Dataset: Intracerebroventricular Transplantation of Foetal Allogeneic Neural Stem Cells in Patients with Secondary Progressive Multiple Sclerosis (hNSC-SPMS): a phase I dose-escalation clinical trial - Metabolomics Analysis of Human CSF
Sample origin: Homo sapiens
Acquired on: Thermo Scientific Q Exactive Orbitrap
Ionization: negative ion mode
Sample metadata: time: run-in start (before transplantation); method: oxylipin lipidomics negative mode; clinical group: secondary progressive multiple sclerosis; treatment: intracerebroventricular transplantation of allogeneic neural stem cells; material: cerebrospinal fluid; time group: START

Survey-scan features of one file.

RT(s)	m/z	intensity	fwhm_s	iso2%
145	383.9825	4.2e4	2	-
145	342.9645	3.1e4	2	-
145	283.0862	3.0e4	3	-
145	331.0711	3.0e4	2	-
145	355.0289	2.7e4	1	-
145	339.9557	2.7e4	2	-
145	647.1292	2.3e4	76	-
145	199.0219	2.2e4	52	-
145	372.0659	2.2e4	81	-
145	330.9355	2.1e4	2	-
145	344.9604	2.1e4	2	-
145	459.9992	2.1e4	1	-
145	756.0747	2.1e4	3	-
145	219.9855	1.9e4	10	-
145	242.0377	1.4e5	3	-
145	227.0042	1.4e5	3	-
145	277.0159	1.0e5	2	-
145	343.9620	9.8e4	2	-
145	279.0128	3.9e4	3	-
145	239.9030	3.8e4	69	-
145	329.9275	3.1e4	3	-
145	403.1976	2.4e4	7	-
145	493.0697	2.1e4	69	-
145	285.9425	2.1e4	58	-
145	125.0596	1.9e4	42	-
146	300.0256	1.2e5	3	-
146	223.3760	1.1e5	3	-
146	222.6783	8.5e4	3	-
146	240.0641	5.6e4	84	-
146	658.1585	4.0e4	100	-
146	335.9166	1.9e4	52	-
146	301.0233	8.5e4	3	-
146	353.0139	2.9e4	1	-
146	239.4457	2.2e4	5	-
146	367.0139	2.1e4	1	-
147	500.0904	3.4e4	90	-
147	521.0829	3.1e4	121	-
147	270.0788	1.3e5	2	-
147	185.1177	1.1e5	82	-
147	152.0707	2.1e4	50	-
147	118.9256	6.4e4	3	-
147	227.1286	5.2e4	45	-
147	327.9742	4.2e4	4	-
148	201.1127	1.6e5	8	-
149	381.2034	8.6e4	4	-
149	224.0320	8.0e4	7	-
149	339.9196	3.0e4	71	-
149	223.0945	2.5e4	7	-
149	301.0060	1.2e5	3	-
149	152.0344	7.1e4	3	-
149	285.0899	2.8e4	2	-
149	282.9950	2.1e4	9	-
149	302.0053	1.9e4	2	-
149	204.9661	2.4e4	90	-
149	375.0248	2.0e4	8	-
150	159.1018	9.9e4	5	-
150	296.1482	3.3e4	2	-
150	198.0590	2.6e4	2	-
150	178.9932	2.0e4	50	-
151	183.9122	2.0e4	59	-
151	187.1333	6.3e4	28	-
151	136.0393	1.9e4	51	-
152	118.9257	6.2e4	12	-
152	181.8968	2.4e4	69	-
152	170.8325	2.3e4	50	-
153	435.0824	3.4e4	147	-
153	239.1288	2.2e4	26	-
153	152.9776	5.5e4	72	-
153	164.9303	2.5e4	71	-
153	239.4458	2.1e4	3	-
153	253.1446	2.0e4	12	-
154	409.2234	2.4e4	2	-
155	253.9551	4.6e4	64	-
155	237.0439	2.9e4	3	-
155	225.9153	2.6e4	55	-
155	359.1505	2.4e4	5	-
155	235.9183	1.9e4	23	-
155	235.9260	7.7e4	71	-
155	417.2133	4.3e4	7	-
155	127.0388	3.1e4	4	-
155	234.9110	2.1e4	33	-
156	316.0751	2.9e4	92	-
157	487.2552	5.1e4	4	-
157	152.0344	6.4e4	3	-
158	367.1588	3.7e4	2	-
158	249.9782	2.1e5	70	-
158	271.1554	6.0e4	8	-
159	213.0253	2.0e4	2	-
159	287.0447	2.3e5	3	-
159	211.0460	1.7e5	3	-
159	242.0378	1.6e5	3	-
159	243.0357	1.2e5	3	-
159	168.9986	8.0e4	3	-
159	288.0437	3.0e4	2	-
159	385.9620	2.9e4	2	-
159	411.2390	2.6e4	4	-
159	277.0158	2.6e4	2	-
159	289.0413	2.5e4	2	-
159	152.9846	2.4e4	2	-
159	343.9619	2.4e4	3	-
159	285.1710	2.1e4	21	-
160	151.9875	4.2e4	3	-
160	152.9672	2.6e4	2	-
160	127.0389	3.0e4	16	-
161	215.1286	1.2e5	10	-
162	355.1766	2.7e4	5	-
162	243.0695	5.3e4	3	-
162	230.9557	2.0e4	59	-
163	241.1445	4.8e4	14	-
164	118.9256	6.1e4	5	-
164	178.9483	2.4e4	88	-
164	339.1816	2.1e4	3	-
166	208.0613	2.0e4	10	-
166	237.1106	1.9e4	9	-
166	431.2289	1.1e5	6	-
166	245.0832	3.6e4	2	-
166	453.2111	2.3e4	7	-
166	257.9136	2.0e4	49	-
167	303.9889	1.4e5	72	-
167	353.1178	4.3e4	5	-
168	322.0836	1.9e4	2	-
168	354.1903	2.4e4	2	-
169	310.1639	1.9e5	3	-
169	264.1583	7.4e4	3	-
169	300.1350	4.7e4	3	-
169	225.1494	3.6e4	4	-
169	237.0439	2.6e4	4	-
169	223.3754	2.4e4	10	-
169	326.1290	1.9e4	2	-
169	222.6791	2.1e4	4	-
169	176.9615	2.0e4	38	-
169	226.9867	6.0e4	5	-
169	201.1491	3.7e4	20	-
169	196.1337	2.0e4	10	-
170	159.8930	6.7e4	148	-
170	166.0499	3.8e4	7	-
171	192.0660	1.9e4	3	-
171	300.0255	1.2e5	3	-
171	301.0234	9.0e4	3	-
171	345.0321	4.2e4	3	-
171	367.0140	4.1e4	2	-
171	353.0140	2.7e4	3	-
171	239.9493	2.2e4	67	-
173	205.9879	2.1e4	65	-
173	224.0320	6.8e4	7	-
173	241.1809	4.3e4	148	-
173	255.1603	2.7e4	30	-
173	221.9829	2.5e4	69	-
174	197.1541	1.9e4	3	-
174	118.9256	5.0e4	4	-
175	251.0961	3.3e4	7	-
175	247.9827	1.9e4	57	-
176	304.9145	3.2e4	80	-
176	179.0707	4.7e4	6	-
177	221.0817	1.9e5	4	-
177	289.0696	3.5e4	4	-
178	199.1334	8.8e4	85	-
178	304.0398	3.3e4	4	-
178	269.1397	2.2e4	6	-
179	118.9256	5.4e4	5	-
180	173.1175	9.8e4	22	-
180	273.1710	6.6e4	12	-
181	281.1372	4.1e4	8	-
182	302.0055	6.1e4	3	-
182	347.0114	4.3e4	2	-
182	303.0027	4.2e4	2	-
182	222.0848	2.3e4	4	-
182	168.0658	1.9e4	57	-
182	282.9951	3.7e4	4	-
183	118.9256	5.6e4	2	-
183	211.1335	3.0e4	11	-
183	290.1977	2.5e4	5	-
184	299.1865	3.4e4	7	-
184	317.1971	2.6e4	2	-
184	211.0357	2.0e4	7	-
185	375.0247	1.7e5	3	14
185	357.0142	8.2e4	4	-
185	118.9255	4.9e4	2	-
185	251.1266	2.0e4	5	-
186	229.1443	1.2e5	7	-
186	439.1531	3.8e4	7	-
186	447.0827	2.5e4	91	-
186	315.0581	1.7e5	2	-
186	403.9461	8.6e4	2	51
186	291.0161	6.8e4	2	-
186	413.9749	4.9e4	2	-
186	300.0432	4.5e4	2	-
186	316.0570	3.4e4	2	-
186	353.0315	3.0e4	2	-
186	359.0222	2.5e4	2	-
186	365.0345	2.1e4	2	-
186	317.0548	2.1e4	3	-
187	351.0347	6.8e4	2	-
187	385.0214	2.4e4	3	-
187	239.0922	4.5e4	3	-
187	195.1021	2.1e4	4	-
187	118.9256	5.2e4	6	-
188	249.1132	5.1e4	5	-
189	256.1919	8.6e4	2	-
189	252.1065	2.2e4	3	-
